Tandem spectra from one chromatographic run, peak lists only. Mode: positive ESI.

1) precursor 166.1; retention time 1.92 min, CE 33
{"mz": [149.1, 119.9], "ab": [4.7, 100.0]}

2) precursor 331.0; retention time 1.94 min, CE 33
{"mz": [166.1, 119.9], "ab": [100.0, 8.5]}

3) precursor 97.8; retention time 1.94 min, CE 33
{"mz": [97.8, 69.0], "ab": [100.0, 1.2]}

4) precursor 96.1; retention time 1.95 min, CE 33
{"mz": [95.9, 94.9], "ab": [100.0, 74.8]}

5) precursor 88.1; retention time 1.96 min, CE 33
{"mz": [88.0, 87.1], "ab": [100.0, 4.3]}

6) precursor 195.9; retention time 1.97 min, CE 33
{"mz": [181.8, 179.1, 178.0, 177.0, 163.9, 163.1, 150.1], "ab": [5.2, 5.4, 4.8, 6.7, 100.0, 15.4, 8.0]}

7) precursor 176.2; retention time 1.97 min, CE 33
{"mz": [158.9], "ab": [100.0]}

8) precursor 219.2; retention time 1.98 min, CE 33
{"mz": [201.1, 173.1, 132.0], "ab": [100.0, 89.5, 50.7]}

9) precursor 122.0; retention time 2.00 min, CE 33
{"mz": [122.0, 104.9], "ab": [28.9, 100.0]}

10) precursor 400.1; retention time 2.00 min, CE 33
{"mz": [279.0, 121.9], "ab": [30.2, 100.0]}

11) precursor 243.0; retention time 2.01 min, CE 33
{"mz": [121.9, 105.0], "ab": [100.0, 4.8]}

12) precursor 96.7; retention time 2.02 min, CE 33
{"mz": [97.0, 90.9], "ab": [100.0, 1.2]}

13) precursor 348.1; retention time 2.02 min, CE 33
{"mz": [331.0, 330.4, 329.3, 313.1, 180.1, 169.0], "ab": [22.9, 8.5, 5.6, 7.1, 8.5, 100.0]}

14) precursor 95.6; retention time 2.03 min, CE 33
{"mz": [95.9, 94.8], "ab": [100.0, 81.8]}

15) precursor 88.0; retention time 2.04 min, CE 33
{"mz": [87.9, 71.0], "ab": [100.0, 0.6]}

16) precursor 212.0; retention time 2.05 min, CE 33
{"mz": [195.1, 194.1, 193.2], "ab": [100.0, 15.3, 9.8]}

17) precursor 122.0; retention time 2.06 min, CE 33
{"mz": [122.0, 104.9], "ab": [29.3, 100.0]}

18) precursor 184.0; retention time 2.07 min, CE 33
{"mz": [166.9, 166.2, 124.0], "ab": [100.0, 5.5, 19.6]}

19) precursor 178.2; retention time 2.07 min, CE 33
{"mz": [178.1, 161.0, 160.1, 159.1, 150.0, 149.3, 148.0, 145.9, 137.9, 137.0, 134.9, 134.0, 132.9, 131.9, 130.9, 122.1, 121.1, 120.0], "ab": [100.0, 15.7, 7.3, 4.8, 12.6, 3.0, 3.3, 6.2, 2.6, 11.0, 4.2, 2.4, 2.1, 2.9, 2.3, 5.8, 2.0, 2.1]}

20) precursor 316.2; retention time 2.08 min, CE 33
{"mz": [260.2, 217.1, 216.1, 176.1], "ab": [4.3, 6.3, 100.0, 12.2]}

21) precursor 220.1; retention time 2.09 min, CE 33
{"mz": [202.1, 184.1, 89.9], "ab": [100.0, 24.9, 34.4]}

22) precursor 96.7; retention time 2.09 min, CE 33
{"mz": [96.8, 68.9], "ab": [100.0, 0.4]}

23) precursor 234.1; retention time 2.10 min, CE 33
{"mz": [217.0, 216.0], "ab": [6.3, 100.0]}

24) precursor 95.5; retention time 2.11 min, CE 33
{"mz": [67.9], "ab": [100.0]}

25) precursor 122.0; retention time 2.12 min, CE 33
{"mz": [122.0, 104.8], "ab": [31.4, 100.0]}

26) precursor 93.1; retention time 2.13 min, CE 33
{"mz": [93.0, 74.9, 60.9, 57.1], "ab": [100.0, 9.5, 1.7, 0.8]}

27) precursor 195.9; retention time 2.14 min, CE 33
{"mz": [181.5, 178.0, 163.9, 163.2], "ab": [6.7, 5.5, 100.0, 18.8]}

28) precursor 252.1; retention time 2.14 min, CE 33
{"mz": [235.0, 84.9, 83.9], "ab": [100.0, 11.8, 18.8]}

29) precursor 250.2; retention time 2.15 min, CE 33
{"mz": [135.9, 83.8], "ab": [14.6, 100.0]}

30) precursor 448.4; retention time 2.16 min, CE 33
{"mz": [431.5, 430.4, 413.3, 407.4, 406.3, 402.4, 388.3, 320.3, 319.2, 302.3, 301.3, 285.2, 284.1, 277.2, 260.2, 259.2], "ab": [21.6, 64.0, 5.3, 9.4, 50.5, 6.1, 9.7, 6.5, 38.7, 32.9, 78.4, 7.0, 39.6, 11.3, 14.7, 100.0]}

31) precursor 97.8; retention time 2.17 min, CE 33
{"mz": [97.9, 69.9, 69.0], "ab": [100.0, 1.2, 1.8]}

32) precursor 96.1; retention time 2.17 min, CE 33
{"mz": [95.9, 94.9], "ab": [100.0, 86.6]}

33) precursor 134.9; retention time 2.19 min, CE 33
{"mz": [135.1, 88.9], "ab": [22.9, 100.0]}

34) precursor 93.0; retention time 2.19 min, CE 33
{"mz": [93.0, 91.3, 74.9, 73.9, 65.0, 63.9, 60.8], "ab": [100.0, 2.9, 1.7, 1.1, 0.7, 0.8, 5.2]}

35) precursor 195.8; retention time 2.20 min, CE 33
{"mz": [181.7, 178.2, 177.1, 163.9, 163.0], "ab": [5.1, 5.5, 4.6, 100.0, 13.2]}

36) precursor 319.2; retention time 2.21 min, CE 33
{"mz": [303.2, 302.1, 301.3, 285.2, 284.1, 278.3, 277.2], "ab": [7.2, 47.0, 17.7, 7.6, 48.7, 14.6, 100.0]}

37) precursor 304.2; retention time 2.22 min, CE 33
{"mz": [286.8, 199.0, 186.9], "ab": [100.0, 17.1, 4.4]}

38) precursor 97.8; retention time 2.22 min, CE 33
{"mz": [97.9, 69.9, 68.9], "ab": [100.0, 1.1, 2.1]}

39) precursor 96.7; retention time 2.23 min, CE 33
{"mz": [96.8, 68.9], "ab": [100.0, 0.5]}

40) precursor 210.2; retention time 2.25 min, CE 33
{"mz": [193.1, 192.2, 191.2], "ab": [43.5, 100.0, 28.4]}

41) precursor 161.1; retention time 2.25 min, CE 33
{"mz": [144.0], "ab": [100.0]}

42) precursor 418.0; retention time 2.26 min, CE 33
{"mz": [402.5, 401.5, 400.4, 399.4, 398.3, 390.0, 371.4, 352.2, 329.3, 211.6, 210.3, 209.2, 208.3, 207.2, 193.1, 192.2, 191.1, 190.0], "ab": [15.1, 22.8, 39.4, 31.2, 15.7, 5.8, 16.9, 6.3, 18.0, 7.1, 24.9, 100.0, 35.1, 22.9, 11.8, 45.0, 24.8, 12.6]}

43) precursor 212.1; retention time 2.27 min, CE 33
{"mz": [195.1, 194.1, 193.1, 192.0], "ab": [6.9, 55.5, 100.0, 26.9]}

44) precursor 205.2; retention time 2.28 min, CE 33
{"mz": [188.0, 187.0], "ab": [100.0, 10.8]}

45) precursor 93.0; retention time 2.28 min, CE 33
{"mz": [92.9, 75.2, 60.9], "ab": [100.0, 5.3, 3.8]}

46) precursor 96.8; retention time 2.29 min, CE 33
{"mz": [96.9, 95.9], "ab": [100.0, 69.5]}

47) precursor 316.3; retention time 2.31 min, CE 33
{"mz": [184.1, 128.1, 123.0, 103.0, 101.9], "ab": [11.1, 4.2, 29.7, 4.3, 100.0]}

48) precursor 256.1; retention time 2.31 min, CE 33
{"mz": [239.0], "ab": [100.0]}

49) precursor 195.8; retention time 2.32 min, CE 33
{"mz": [181.7, 178.0, 163.9, 162.9], "ab": [4.9, 7.2, 100.0, 9.6]}

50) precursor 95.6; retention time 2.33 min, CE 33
{"mz": [95.9, 94.8], "ab": [100.0, 83.8]}

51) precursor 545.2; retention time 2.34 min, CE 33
{"mz": [528.1, 527.4, 492.0, 366.1, 348.2, 330.2], "ab": [48.9, 14.5, 5.6, 100.0, 27.8, 44.1]}

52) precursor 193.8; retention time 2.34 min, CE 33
{"mz": [176.8, 176.1, 175.1, 165.0, 162.0, 161.0, 159.0, 151.0, 149.0, 135.2], "ab": [100.0, 28.4, 13.1, 4.4, 15.0, 8.1, 41.3, 4.2, 4.4, 7.4]}

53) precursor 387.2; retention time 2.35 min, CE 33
{"mz": [351.9, 351.1, 190.1, 173.9], "ab": [100.0, 8.3, 37.5, 19.7]}

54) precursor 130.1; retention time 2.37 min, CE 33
{"mz": [130.1, 73.9], "ab": [100.0, 2.5]}

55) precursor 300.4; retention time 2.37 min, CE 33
{"mz": [234.3, 216.1, 193.3], "ab": [5.2, 7.2, 100.0]}

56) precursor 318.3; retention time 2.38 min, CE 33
{"mz": [301.0, 282.8, 265.1, 247.0, 229.1, 205.1, 187.1, 180.0, 179.0, 121.0], "ab": [76.9, 5.8, 100.0, 57.0, 30.4, 65.9, 16.0, 6.0, 5.9, 4.0]}

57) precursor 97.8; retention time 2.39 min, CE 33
{"mz": [97.8, 69.9], "ab": [100.0, 1.2]}

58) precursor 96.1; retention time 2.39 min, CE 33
{"mz": [95.9, 94.9], "ab": [100.0, 79.5]}

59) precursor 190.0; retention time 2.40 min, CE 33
{"mz": [172.9], "ab": [100.0]}

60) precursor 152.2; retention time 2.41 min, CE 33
{"mz": [152.1, 135.9, 134.9, 133.0, 124.0, 123.0], "ab": [8.4, 8.8, 100.0, 4.1, 9.3, 46.7]}

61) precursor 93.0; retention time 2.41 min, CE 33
{"mz": [93.0, 74.8, 60.9, 60.0], "ab": [100.0, 1.1, 3.5, 1.3]}

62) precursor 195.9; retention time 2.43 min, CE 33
{"mz": [182.0, 178.0, 177.0, 163.9, 163.2], "ab": [4.3, 4.8, 4.4, 100.0, 14.1]}

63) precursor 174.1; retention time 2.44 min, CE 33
{"mz": [174.1, 158.9, 157.0, 156.1, 155.0, 145.0, 141.9, 140.8, 132.1, 130.0, 128.1, 127.0, 119.0, 118.0, 114.0, 100.0, 71.9, 58.0], "ab": [100.0, 4.8, 26.2, 46.7, 9.3, 2.9, 2.8, 8.1, 3.7, 6.3, 10.6, 7.9, 3.6, 69.2, 18.7, 25.8, 6.8, 2.8]}

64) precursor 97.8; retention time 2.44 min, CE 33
{"mz": [97.9, 70.0], "ab": [100.0, 0.9]}

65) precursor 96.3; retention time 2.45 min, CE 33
{"mz": [96.0, 67.9], "ab": [100.0, 0.6]}

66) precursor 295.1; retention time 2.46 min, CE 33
{"mz": [278.0, 277.3, 276.5, 251.1, 250.4, 223.6, 198.0, 193.2], "ab": [100.0, 24.2, 4.2, 4.3, 7.0, 40.9, 4.9, 8.6]}

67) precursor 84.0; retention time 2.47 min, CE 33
{"mz": [83.8, 54.9], "ab": [100.0, 0.1]}

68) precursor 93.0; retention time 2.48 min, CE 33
{"mz": [92.9, 74.8, 60.7, 59.9], "ab": [100.0, 1.6, 2.3, 0.5]}

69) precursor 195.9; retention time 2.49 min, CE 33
{"mz": [181.8, 163.8], "ab": [4.1, 100.0]}

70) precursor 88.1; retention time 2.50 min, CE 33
{"mz": [87.9, 86.9], "ab": [100.0, 5.9]}

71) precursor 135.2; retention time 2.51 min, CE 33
{"mz": [135.0, 89.0], "ab": [35.9, 100.0]}

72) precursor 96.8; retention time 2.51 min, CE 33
{"mz": [96.9, 68.9], "ab": [100.0, 0.5]}

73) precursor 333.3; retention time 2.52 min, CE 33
{"mz": [290.3, 289.2], "ab": [7.9, 100.0]}

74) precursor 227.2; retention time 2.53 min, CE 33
{"mz": [114.0], "ab": [100.0]}

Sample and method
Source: Nicotiana tabacum
This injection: method: LC-MS positive ion mode, Thermo LTQ; material: leaf; strain: White Burley
Study: M-CMV infected Nicotiana tabacum
